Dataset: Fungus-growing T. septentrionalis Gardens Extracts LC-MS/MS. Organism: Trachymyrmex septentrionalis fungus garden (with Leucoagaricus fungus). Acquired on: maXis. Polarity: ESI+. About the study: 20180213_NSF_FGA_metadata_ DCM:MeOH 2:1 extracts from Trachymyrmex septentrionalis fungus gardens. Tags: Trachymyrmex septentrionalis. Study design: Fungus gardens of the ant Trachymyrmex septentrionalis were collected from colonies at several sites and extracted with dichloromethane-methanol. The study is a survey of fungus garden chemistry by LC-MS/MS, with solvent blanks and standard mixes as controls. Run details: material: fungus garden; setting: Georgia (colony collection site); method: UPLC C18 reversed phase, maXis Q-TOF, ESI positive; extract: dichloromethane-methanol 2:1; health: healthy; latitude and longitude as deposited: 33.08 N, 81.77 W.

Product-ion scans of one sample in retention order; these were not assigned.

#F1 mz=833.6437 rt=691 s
239.0603,26.68  339.2846,9.69  403.1920,14.62  575.5146,14.07  599.5312,9.69  627.2896,20.10  661.6382,8.59  726.1628,13.53  833.6534,100.00

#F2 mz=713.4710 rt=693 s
165.0194,9.70  321.2281,6.60  426.2990,6.87  472.9846,14.28  551.5099,6.34  627.3919,4.99  673.0402,6.74  673.5118,10.24  697.4663,9.84  710.4416,4.85  710.9928,7.82  713.4643,100.00

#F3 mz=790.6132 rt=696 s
120.9883,7.01  122.9813,6.31  124.0958,12.27  176.0344,5.78  184.0736,17.26  206.0208,5.87  256.9625,6.13  388.2352,8.33  421.2728,6.49  491.3622,5.96  506.9911,9.38  686.0026,7.71  720.6569,5.96  722.6265,100.00  723.6287,44.34  724.6475,13.40  788.6083,6.31  790.6251,8.33

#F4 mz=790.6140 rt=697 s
101.0736,19.26  123.1189,8.28  184.0733,10.03  251.0145,12.42  323.3036,7.32  340.2869,12.74  420.2707,29.93  421.2576,13.85  532.3345,9.39  609.4773,11.79  722.5399,8.76  722.6377,100.00  723.6238,36.30  724.6411,15.44  724.6689,12.74  730.2362,6.37  787.6094,8.76  788.6286,8.12

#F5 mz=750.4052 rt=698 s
279.1820,7.58  280.1794,4.77  609.5772,5.99  678.3921,4.91  691.4814,9.03  705.4913,9.24  706.5198,7.43  709.3113,6.57  709.3842,100.00  709.4738,8.88  710.3842,41.94  711.3073,4.98  711.3892,75.24  711.4583,4.91  712.3865,27.73  713.4818,6.79  714.5048,4.77  725.8380,5.27

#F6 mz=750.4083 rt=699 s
408.3279,2.57  411.2622,3.70  453.2043,2.89  551.4053,2.28  609.3605,2.47  693.3431,3.61  709.3025,5.79  709.3786,100.00  710.3818,57.23  711.3789,45.17  712.3755,16.61  712.4309,3.28  712.6378,2.28  713.3669,4.23  713.4082,2.18  713.4538,2.67  747.4897,2.86  750.4170,2.67

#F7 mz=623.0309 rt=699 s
269.9351,8.45  290.9278,9.24  330.0154,9.44  351.9531,19.27  393.9747,20.25  395.9677,8.65  411.9306,10.71  414.9839,8.06  415.9922,15.23  456.0001,11.60  475.8989,10.62  475.9948,27.13  477.9986,26.73  540.0003,48.08  558.0134,21.63  619.3904,9.64  620.3677,14.15  623.0337,100.00

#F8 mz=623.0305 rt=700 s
173.9560,8.93  175.0524,8.74  311.0002,8.17  334.9279,8.27  349.9666,7.13  373.9684,10.46  393.9696,12.36  413.9720,9.88  415.9671,25.38  455.9836,13.21  475.9883,22.71  477.9984,28.71  495.9769,7.13  540.0051,46.00  540.1724,8.84  541.0059,14.17  558.0135,36.79  623.0271,100.00

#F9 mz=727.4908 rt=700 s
117.9608,15.42  174.0624,11.27  301.1649,9.88  337.1568,16.41  561.5129,16.41  588.3494,9.48  685.4449,21.14  688.4677,11.66  708.9349,11.46  723.6504,9.48  724.8313,19.96  725.1687,14.03  725.3444,10.08  725.4676,22.13  725.5136,7.71  725.5493,15.22  725.8295,23.72  727.4916,100.00

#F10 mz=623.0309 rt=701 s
228.9104,20.16  263.0788,20.16  265.9534,29.73  309.9445,19.56  311.9461,21.59  331.9535,37.68  334.0296,19.35  393.9644,35.23  415.9689,30.35  455.9859,23.43  477.9957,75.57  479.0063,21.39  540.0032,100.00  541.0146,28.93  558.0202,26.68  619.6634,20.97  620.3630,32.19  623.0329,94.29

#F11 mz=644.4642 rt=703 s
239.2412,5.32  362.3383,8.80  385.3176,14.62  440.9524,9.80  470.9339,9.64  478.4356,6.31  505.3362,10.30  642.4861,8.14  644.4684,100.00

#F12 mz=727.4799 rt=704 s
233.0593,34.36  285.2726,45.13  297.0669,30.77  319.0991,40.50  438.9962,30.77  555.3558,36.42  567.4185,30.25  579.2419,31.79  588.9999,45.65  615.0314,27.70  644.9117,26.66  644.9711,37.42  659.3583,25.12  685.4371,32.83  725.1804,93.30  725.3024,25.12  725.4579,57.43  725.8376,100.00

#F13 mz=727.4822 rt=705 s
120.9616,5.30  135.0826,5.15  139.9879,2.01  260.0718,4.22  421.2044,5.37  449.2875,4.22  523.0063,3.51  600.8721,3.44  611.4216,6.09  679.3418,3.51  685.4466,6.16  686.4536,4.80  724.8624,10.52  725.1668,12.60  725.4743,19.75  727.4831,100.00

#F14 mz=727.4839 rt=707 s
300.1888,5.93  307.1169,2.36  337.2411,4.06  357.1868,5.51  393.2402,5.08  423.1364,4.60  461.0523,2.42  500.3152,4.18  591.2618,3.69  685.4351,2.60  686.4697,3.51  687.4384,2.66  708.7733,2.78  725.1820,10.71  725.4922,9.20  727.4849,100.00

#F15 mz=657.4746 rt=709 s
118.0921,14.86  207.1348,12.38  232.0969,13.78  281.1688,10.06  370.3077,6.35  376.3254,4.95  383.0061,10.68  389.2712,5.57  518.9810,10.99  533.4263,9.29  556.0031,12.38  587.5628,12.38  593.0381,6.66  614.5519,9.13  655.5844,11.92  657.4774,100.00

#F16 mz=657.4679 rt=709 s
205.1194,11.16  391.9252,5.65  562.5367,8.33  573.0979,7.12  586.9200,7.12  588.5624,6.59  591.0239,5.91  593.0291,6.32  613.0561,7.39  642.5103,5.65  655.2608,9.41  657.4737,100.00

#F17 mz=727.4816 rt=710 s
117.9827,3.32  165.0050,2.50  301.1541,2.32  329.1698,1.93  372.2368,1.93  481.3081,2.39  561.3007,2.53  562.5126,2.46  584.4843,2.18  644.9843,2.75  657.0240,2.25  670.2106,2.21  685.4309,2.78  724.5530,2.07  724.8444,4.18  725.1747,4.75  725.5089,13.56  727.4845,100.00

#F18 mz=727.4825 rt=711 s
424.1399,1.66  455.2695,2.03  467.2354,1.78  489.3422,1.93  532.4893,1.51  642.0162,1.61  644.3981,2.71  657.5106,1.58  658.4159,1.98  685.4675,2.64  689.6960,1.43  724.8465,3.67  725.1692,2.23  725.4755,5.70  725.5272,4.09  725.8071,3.94  725.8422,3.21  727.4838,100.00

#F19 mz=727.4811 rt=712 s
213.0843,1.44  330.1660,1.19  330.2080,1.62  358.9426,1.47  414.2722,1.08  606.7208,1.10  643.8974,1.42  681.3195,1.10  682.4729,1.17  685.0868,1.64  685.4380,1.42  685.4859,1.17  686.4416,1.29  724.3479,1.29  725.1647,3.35  725.4831,3.32  725.8135,1.53  727.4854,100.00

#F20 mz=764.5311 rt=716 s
164.0125,22.05  193.1588,14.90  353.0339,11.99  453.2230,28.37  579.3586,23.18  579.5575,13.94  580.3589,17.99  599.5077,19.29  680.9700,13.78  696.5227,12.65  705.5098,48.78  706.5089,28.20  706.5471,16.86  707.5076,15.72  727.4850,100.00  728.4832,12.16  739.4997,14.59  763.0127,28.03

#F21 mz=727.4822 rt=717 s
153.9344,0.70  341.0157,0.77  515.1915,0.70  580.3597,0.74  591.5259,0.66  681.4465,0.68  685.3771,0.74  685.4184,1.51  686.4415,1.34  687.4670,1.09  704.8806,0.76  724.4067,0.66  724.8313,3.59  725.1767,2.05  725.4621,2.17  725.7677,0.92  725.8073,1.34  727.4792,100.00

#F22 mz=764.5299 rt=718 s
173.0784,17.10  318.2197,11.66  327.0899,10.42  453.2121,14.62  453.5315,15.25  479.1928,11.82  575.5060,13.06  579.3616,52.39  599.4991,32.35  621.4515,15.09  621.4949,12.90  705.4965,67.48  706.4460,10.58  706.5089,35.62  725.4860,14.15  727.4844,100.00  728.5022,11.04  745.8317,18.20

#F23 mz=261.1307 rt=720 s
146.0667,13.77  162.1013,12.16  210.8824,13.42  218.1527,23.07  261.1315,100.00

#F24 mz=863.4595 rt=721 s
111.0897,20.84  172.9815,21.02  217.0977,13.83  299.9261,13.64  327.0052,24.24  406.7518,11.55  427.9833,11.74  495.0164,12.50  686.8912,12.31  706.4365,13.07  727.3719,14.21  727.4882,100.00  727.5812,14.21  728.3864,16.66  728.4913,56.45  729.4969,13.45  730.4696,12.88  742.9469,11.18

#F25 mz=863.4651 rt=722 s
243.9234,9.75  341.0330,10.22  455.3530,7.90  476.1588,7.43  492.1138,8.36  497.0215,6.27  527.0037,7.67  545.0449,6.16  723.6600,9.64  727.3768,8.01  727.4809,100.00  728.4291,6.16  728.4805,54.35  729.4856,26.37  792.9675,6.39  798.0718,6.97  798.4470,8.36  861.5215,6.74

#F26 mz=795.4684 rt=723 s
106.9715,13.13  198.9995,12.01  423.1417,11.58  462.9923,10.60  469.2407,8.47  613.5281,9.32  640.4246,15.67  642.3727,9.46  706.3322,9.61  724.6467,9.61  727.4800,100.00  728.4825,50.15  729.4952,13.28  762.4326,10.03  763.4144,15.11  770.6396,10.45  791.1046,10.03  793.5204,16.10

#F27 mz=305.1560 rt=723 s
134.6821,6.47  303.1427,8.72  305.1566,100.00

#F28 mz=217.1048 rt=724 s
133.0776,13.07  135.9278,9.94  162.0606,10.20  175.0974,13.33  176.0824,7.19  177.1081,12.42  198.1218,12.16  201.1139,13.07  203.1466,8.11  217.1040,100.00

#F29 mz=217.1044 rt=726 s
114.0617,10.93  124.0950,8.20  160.0844,9.27  173.1075,17.70  185.0800,7.13  186.1236,8.20  217.1042,100.00

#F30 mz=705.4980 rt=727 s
137.0714,16.08  216.9167,14.58  240.0967,19.07  284.8151,20.19  327.0754,53.47  399.1799,15.70  429.0896,15.89  453.2181,100.00  454.2218,20.19  457.0288,13.83  469.3084,13.65  562.4914,21.31  579.3592,76.46  580.3557,28.59  581.3635,21.88  663.0181,14.58  703.4288,20.56  705.4931,79.05

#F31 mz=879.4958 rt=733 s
122.0613,3.29  177.1065,3.19  226.9539,9.01  263.2419,3.15  283.0227,10.38  286.9909,100.00  287.9872,4.93  288.9848,3.29  305.0002,9.04  575.4999,19.52  575.5413,3.22  576.5099,4.56  597.2505,3.32  622.5010,3.39  623.2720,4.28  717.4442,4.38  796.5629,3.29  879.4921,78.17

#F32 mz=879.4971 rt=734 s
200.9516,6.95  226.9476,5.91  283.0159,6.68  284.0393,4.98  286.9901,100.00  304.9977,3.48  336.9268,5.01  362.9151,5.71  437.1956,3.44  461.1992,8.39  575.4968,12.23  578.5059,4.38  599.5139,3.61  623.2532,3.67  624.2579,4.04  740.4116,4.18  746.4543,3.81  879.4916,64.26

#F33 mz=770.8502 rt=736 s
184.0716,54.54  194.9998,16.22  216.9201,13.31  226.9501,100.00  295.1129,11.55  300.8056,13.45  362.9316,16.37  369.8794,11.40  372.1867,13.31  430.9407,10.24  431.8546,11.40  486.9173,14.33  539.9989,10.09  575.4959,27.78  605.5674,13.01  659.1807,10.68  727.4787,29.39  728.4860,12.87

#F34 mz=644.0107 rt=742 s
117.9653,12.56  149.9633,15.82  171.9940,15.00  206.9043,8.00  268.8667,18.59  270.1724,11.09  283.0166,9.63  330.9514,11.09  387.0015,8.97  402.6692,11.58  402.7748,11.91  420.7370,8.32  434.9151,14.36  446.7710,12.56  476.8267,8.81  513.7440,13.38  552.6285,11.42  644.0065,100.00

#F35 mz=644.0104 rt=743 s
159.9398,11.18  222.8573,9.00  252.8577,10.30  286.8815,15.97  291.7927,9.72  307.7799,7.69  317.7913,10.16  385.8170,7.84  387.8943,10.60  422.8210,7.84  427.7410,10.45  492.0457,8.42  563.8305,15.82  578.7654,7.98  601.9556,9.29  602.0195,14.37  622.0295,8.71  644.0165,100.00

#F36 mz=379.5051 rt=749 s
115.9595,100.00  167.9997,16.15  176.9382,16.15  185.9469,17.79  208.8751,18.69  229.9185,27.05  243.9421,13.43  245.9386,15.06  248.9657,14.70  251.9337,22.33  282.8515,15.25  286.8268,15.97  286.9675,17.79  309.9767,19.60  331.9696,31.40  335.1733,15.06  353.9513,21.59  358.7314,14.34

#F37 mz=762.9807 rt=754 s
218.8687,8.52  247.8688,10.62  312.8297,6.63  486.9055,8.24  520.0120,6.86  540.0245,11.72  602.0242,43.70  603.0151,6.03  637.9595,5.81  675.9702,8.46  677.8810,8.13  677.9657,100.00  678.9638,25.56  695.9815,33.52  719.9653,8.29  721.9633,60.11  722.9822,14.88  739.9722,16.32

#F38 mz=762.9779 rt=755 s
230.8886,13.23  289.9865,8.71  455.9829,9.78  476.0041,11.91  477.9877,11.01  540.0109,32.37  582.0294,16.03  602.0256,51.86  677.9709,100.00  678.9705,14.71  693.9630,10.93  695.9849,27.93  696.5729,8.71  696.9898,14.79  701.9600,8.38  721.9553,76.51  722.9578,13.72  739.9589,30.98

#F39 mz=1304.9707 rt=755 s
230.8912,13.90  506.7881,6.02  622.0372,9.48  683.9532,27.12  684.9548,6.66  685.9548,15.08  701.9620,100.00  702.9603,16.67  703.9601,40.55  705.9931,8.42  711.9551,47.36  712.0542,6.71  712.9622,10.50  713.9603,25.24  722.9581,7.78  739.9644,9.43  851.9344,6.23  1304.9619,52.73

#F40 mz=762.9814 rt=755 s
439.9871,8.96  477.9878,16.00  540.0056,21.22  563.9889,8.50  582.0399,8.96  602.0250,52.20  603.0153,15.42  675.9775,17.13  677.9580,100.00  678.0444,10.67  678.9552,21.28  695.8853,8.70  695.9727,48.68  705.9607,14.82  719.9650,10.74  721.8749,10.74  721.9448,96.44  739.9582,29.44

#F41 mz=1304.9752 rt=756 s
230.8894,14.58  314.8856,8.07  400.0865,6.50  496.7310,7.70  622.0337,6.65  683.9488,23.24  684.9635,10.24  685.8351,7.25  685.9539,12.33  701.9663,100.00  702.9567,15.62  703.8987,13.38  703.9619,90.87  711.9569,53.76  713.9536,27.42  851.9402,10.24  867.9136,9.86  1304.9745,59.81

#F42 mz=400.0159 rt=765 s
113.9632,9.84  115.9606,100.00  131.9770,11.65  133.9698,66.85  157.9731,23.62  227.9266,11.78  229.9248,26.34  247.9325,24.54  267.9440,13.01  269.9395,11.91  287.9494,9.77  331.9493,12.04  332.9516,11.52  333.9594,12.04  351.9590,14.76  373.9669,20.58  393.9732,12.82  397.9691,17.48

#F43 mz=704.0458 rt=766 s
230.9016,18.77  266.9038,11.74  329.2343,15.97  347.1854,10.33  363.2802,9.55  372.8055,11.58  432.7660,10.33  475.9740,12.37  477.9883,12.83  485.7910,10.02  498.6990,9.86  570.6516,10.96  602.0294,16.91  622.0251,33.64  623.0737,15.19  644.0106,100.00  645.0052,19.09  654.9388,11.43

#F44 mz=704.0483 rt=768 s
204.9285,13.24  230.8889,12.67  360.8632,11.71  497.9958,17.66  514.6746,22.64  518.0374,11.13  526.5427,12.29  548.1510,13.05  548.6024,11.13  548.6985,12.67  557.9853,14.39  561.9967,12.09  579.9780,13.05  580.6514,16.50  622.0251,16.89  644.0095,100.00  645.0185,20.15  645.3316,13.24

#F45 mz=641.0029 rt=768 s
150.9428,17.65  446.8627,13.42  462.7595,11.55  500.0007,18.51  520.0001,12.73  521.9680,12.40  528.9179,13.42  534.6230,11.38  538.0013,15.28  556.6337,12.40  565.8867,15.11  599.0546,13.76  602.0242,100.00  603.0286,16.64  621.9847,15.11  623.0694,11.21  630.7635,11.38  641.0063,26.66

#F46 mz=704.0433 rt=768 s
192.9103,23.89  228.8753,11.62  275.0201,13.42  310.8463,14.07  452.8195,13.59  471.1134,14.23  490.0013,10.15  497.9444,14.89  538.0242,10.47  538.9042,10.15  576.8655,11.79  602.0151,33.72  633.5945,11.62  643.9042,9.99  644.0109,100.00  644.9844,9.99  645.0291,16.04  693.9340,14.89

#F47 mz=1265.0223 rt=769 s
263.8800,5.49  472.6805,4.32  580.6135,5.13  597.6942,4.23  605.9512,7.74  622.0247,20.43  644.0112,100.00  645.0156,32.93  646.0096,6.30  700.0496,7.11  705.9699,11.25  794.1495,6.66  847.9415,4.41  884.5150,5.04  891.5448,6.93  1087.4182,5.40  1099.5519,3.96  1158.2765,4.41

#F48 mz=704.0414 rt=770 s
188.9256,6.98  333.8640,6.74  395.7834,6.63  416.8230,12.30  490.7131,7.81  519.9902,7.81  539.6904,6.87  540.0010,8.28  560.6444,9.35  562.0139,10.30  586.5710,11.60  602.0272,9.00  621.9731,8.87  622.0333,11.72  644.0103,100.00  645.0205,21.07  646.0138,11.72  679.9794,9.47

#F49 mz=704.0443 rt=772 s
206.9346,12.72  229.0144,13.24  412.7178,8.36  455.1148,10.80  458.0013,12.72  487.4816,7.84  521.6935,10.28  531.7203,10.28  557.6044,8.89  602.0107,8.36  622.0136,11.15  638.9887,18.47  644.0038,100.00  645.0508,10.46  646.0290,9.58  658.9785,8.19  681.9571,12.19  685.9788,13.94

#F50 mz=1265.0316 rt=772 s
282.8752,8.02  471.7872,8.33  530.7443,5.42  597.3021,7.81  618.6641,8.65  622.0258,28.03  643.9433,7.71  644.0089,100.00  645.0271,17.92  646.0115,7.29  696.9618,5.42  729.5635,8.33  729.9362,6.04  799.2686,5.31  860.1154,9.27  989.3861,6.56  1137.9561,6.35  1149.6263,5.94

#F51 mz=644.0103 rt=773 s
269.9314,10.41  309.8500,18.10  311.9365,11.89  364.9052,9.86  390.8363,11.49  407.7291,9.73  433.9837,12.03  440.7047,9.05  457.9868,8.65  508.9770,8.78  517.9987,11.22  552.6353,11.35  582.0058,11.22  602.0228,65.97  603.0444,16.49  622.0291,17.70  640.9956,10.54  644.0146,100.00

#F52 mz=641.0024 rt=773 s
318.7919,16.06  321.2235,12.23  321.9440,13.50  331.9517,13.50  520.6218,13.13  522.7094,10.40  552.1060,12.59  566.8109,12.23  601.9533,12.95  602.0231,100.00  603.0125,14.78  603.0560,14.42  615.7206,12.04  621.0032,13.68  622.0045,14.05  622.0545,12.95  631.0005,13.50  640.9973,30.30

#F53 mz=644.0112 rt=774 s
190.9761,8.59  230.8894,12.66  331.9458,12.66  378.8600,10.63  463.3946,12.51  504.7584,9.90  514.9402,9.75  517.9913,16.31  521.7092,11.06  557.9460,10.05  563.0245,10.77  567.3329,9.03  582.0222,9.61  582.0505,11.35  599.9888,11.50  602.0241,36.96  602.0918,8.73  644.0114,100.00

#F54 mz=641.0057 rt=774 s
453.7398,12.08  463.2396,11.50  467.1037,13.26  502.2230,11.69  508.7069,9.94  510.3811,7.60  538.0167,8.97  540.0017,13.26  543.8885,10.14  546.7644,10.14  574.9559,17.74  582.0363,8.97  588.4307,6.43  602.0232,100.00  602.1937,10.92  603.0247,39.77

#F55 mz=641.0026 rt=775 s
228.9239,9.45  300.9360,9.74  337.1581,17.59  432.8589,12.79  447.1111,12.07  455.9771,12.94  466.8254,15.70  474.1165,13.66  502.6958,8.87  541.9947,9.01  542.3456,13.37  582.0056,13.37  583.0184,10.17  601.0728,14.10  602.0238,100.00  604.0224,11.48  619.9745,11.48  640.9993,17.30

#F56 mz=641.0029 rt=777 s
167.0156,13.44  209.9492,12.71  274.9339,12.71  356.3249,12.52  373.7790,9.94  403.1469,12.15  448.1399,14.37  478.7388,16.03  482.7881,10.50  497.9964,11.05  522.0005,19.15  540.0107,13.62  566.0040,11.24  566.8002,16.76  601.4170,13.07  602.0269,100.00  603.0316,14.92  622.0469,16.39

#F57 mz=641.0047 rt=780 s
284.9044,10.88  350.8856,10.88  378.8068,17.13  455.9955,10.65  456.0374,16.43  518.0029,8.56  522.6656,6.25  537.9971,20.61  568.2846,15.73  579.9463,11.11  581.9937,11.57  601.2374,15.73  602.0264,100.00  603.0111,9.03

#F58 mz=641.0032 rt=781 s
214.1757,14.50  293.0276,24.10  298.9888,21.77  310.0037,27.47  416.9489,14.25  417.7497,12.18  449.1121,24.61  466.7447,13.21  477.9823,23.83  518.0077,14.50  537.7662,15.81  540.0142,17.36  599.6849,17.36  602.0222,100.00  602.9813,15.54  603.0338,13.21  604.0193,16.32  619.9879,12.70

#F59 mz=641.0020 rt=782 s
227.9842,11.24  329.0023,15.39  393.9790,9.16  489.7760,7.63  492.6858,6.52  518.6820,6.38  519.9929,10.82  523.1181,8.87  544.9942,7.35  556.7498,7.21  578.0103,5.41  602.0189,100.00  602.1558,7.90  602.3151,7.49  604.0557,4.44  607.7394,5.55  622.0071,4.58  641.0112,52.59

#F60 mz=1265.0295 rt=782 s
315.0668,8.40  565.7350,8.53  579.6152,5.07  622.0375,13.72  623.0085,8.53  643.2264,6.30  643.9500,8.78  644.0125,100.00  644.0590,25.46  645.0118,27.93  645.9750,7.54  716.6418,6.18  721.9409,9.77  768.6221,5.19  803.1050,8.40  962.3644,6.68  1170.7222,8.16  1182.7330,6.92

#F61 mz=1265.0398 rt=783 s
398.0723,6.45  553.8091,6.85  594.7349,9.81  622.0283,21.91  622.9810,7.53  644.0065,100.00  644.2091,13.98  645.0078,23.79  714.0300,8.87  721.9648,4.30  788.9698,5.11  848.0380,8.60  964.4813,4.57  1094.2227,7.66  1110.7229,10.22  1158.2903,6.32  1179.0896,7.53  1192.1494,6.59

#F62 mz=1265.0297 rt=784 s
498.7006,6.02  542.6833,8.77  548.5474,8.90  586.8612,6.54  592.6405,5.89  622.0027,9.81  644.0112,100.00  645.0168,18.07  645.0601,12.30  646.0107,5.24  646.5433,12.96  648.9225,6.41  658.9927,9.81  659.9740,6.28  712.9292,5.36  829.9184,4.97  1018.6129,6.28  1118.4481,9.30

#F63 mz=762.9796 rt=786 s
414.0223,12.11  437.9817,13.02  502.0169,11.46  509.9023,12.50  519.9784,11.85  539.9894,16.15  564.0226,11.59  602.0193,51.03  611.9236,13.42  677.9630,100.00  679.9604,13.81  695.9686,49.22  706.0190,11.59  721.9493,88.82  722.9654,20.31  726.5454,14.20  739.9608,30.20  761.1428,12.11

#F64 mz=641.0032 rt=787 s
248.9814,6.23  347.8456,11.37  375.0242,5.29  420.8206,8.88  455.9794,9.97  459.9949,7.48  538.0007,12.93  539.9939,9.81  541.9946,5.61  561.9983,6.85  583.0276,6.23  602.0259,100.00  603.0236,9.03  604.0263,6.70  619.6986,10.13  621.9503,6.08  640.9982,21.18

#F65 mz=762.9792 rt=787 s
313.9599,10.28  527.8992,9.17  564.0475,9.88  602.0302,22.30  603.0190,9.27  617.9542,8.15  622.0619,14.26  677.9605,100.00  678.9625,11.61  695.9208,11.91  695.9810,38.50  696.9875,17.31  705.9628,11.10  719.9475,10.69  721.9581,79.00  722.9451,8.35  739.9944,11.30  741.0442,8.15

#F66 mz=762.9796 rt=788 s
320.9171,6.71  381.2897,13.35  398.9490,6.88  540.0071,25.95  582.0151,6.23  602.0159,29.64  603.0483,6.63  657.9586,7.21  673.9528,7.12  675.9614,6.39  677.9598,100.00  678.9468,9.58  695.9717,20.14  696.9421,8.60  705.9914,13.84  721.9504,55.52  739.9681,9.66  746.9245,6.23

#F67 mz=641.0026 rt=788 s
330.9458,9.56  373.9616,10.47  422.8161,17.15  437.0403,6.14  447.6881,7.22  453.3285,7.22  460.7599,11.91  519.0056,9.93  520.0096,11.37  536.7023,8.30  583.0149,14.81  602.0275,100.00  603.0170,21.48  614.3049,14.07  617.9783,9.03  619.9672,10.47  622.0247,10.65  641.0079,9.20

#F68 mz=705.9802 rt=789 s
173.0570,16.24  290.9921,10.64  322.8127,9.25  339.7919,14.31  455.9863,12.56  503.0469,18.15  516.0541,18.49  602.0083,32.47  622.0185,11.52  631.9625,6.46  641.9752,9.08  643.9462,8.37  644.0043,100.00  645.0150,11.87  646.0122,10.64  700.6503,5.24

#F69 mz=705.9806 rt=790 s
230.8924,12.66  320.9100,11.73  352.9658,11.92  415.7881,10.80  415.9783,13.40  447.5404,12.10  492.7192,9.31  558.0044,9.50  581.5502,12.66  598.2719,14.71  599.5977,11.73  602.0195,76.90  603.0420,11.36  622.2484,9.50  644.0077,100.00  645.0026,21.61  659.9749,19.56  685.9804,9.87

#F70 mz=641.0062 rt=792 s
246.8663,12.81  369.7779,7.97  393.9697,12.56  450.8306,8.70  480.0412,8.70  500.0652,17.63  518.0103,26.10  539.9964,26.32  543.1406,9.66  563.0049,16.43  582.0228,27.05  583.0364,14.49  601.8636,13.77  602.0130,85.25  603.0305,56.98  604.5007,11.60  622.0481,14.49  641.0073,100.00

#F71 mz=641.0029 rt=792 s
234.9263,20.06  288.8855,24.49  290.9810,20.65  317.9617,26.54  319.9898,21.53  338.9970,29.20  441.7823,29.49  459.8588,22.72  518.0156,24.49  540.0333,19.76  558.0074,20.06  560.0078,19.76  601.9525,21.53  602.0209,100.00  603.0314,23.89  609.0324,19.47  619.9794,22.42  641.0060,30.40

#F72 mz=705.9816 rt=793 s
248.8987,7.82  258.0780,8.48  511.9408,10.65  540.0226,9.81  553.9637,7.65  579.9559,7.82  581.9227,11.15  582.0486,18.64  602.0242,28.61  609.7238,11.65  617.1391,10.65  622.0306,11.65  622.7642,14.98  644.0035,100.00  645.0203,31.79  665.9670,12.15  685.9638,18.64  705.9792,48.75

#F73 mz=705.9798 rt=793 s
214.9163,16.21  322.8496,11.29  450.9839,12.21  502.0247,13.29  553.7228,12.57  555.7166,12.21  557.7941,14.39  562.0125,11.47  571.7964,13.66  601.9542,14.58  602.0215,22.22  622.0604,9.66  644.0180,100.00  645.0224,15.30  662.6773,15.48  666.0023,12.21  685.9853,18.95  705.9810,43.73

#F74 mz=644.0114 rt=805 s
243.0991,9.59  268.9856,9.13  287.9499,10.22  330.9920,11.15  331.9519,13.46  371.9689,10.83  372.8753,9.91  391.9817,7.89  518.0019,11.15  518.0521,10.99  540.6190,9.59  562.0497,9.29  602.0230,64.70  603.0417,9.29  617.9501,9.59  618.9758,8.05  637.9651,9.44  644.0111,100.00
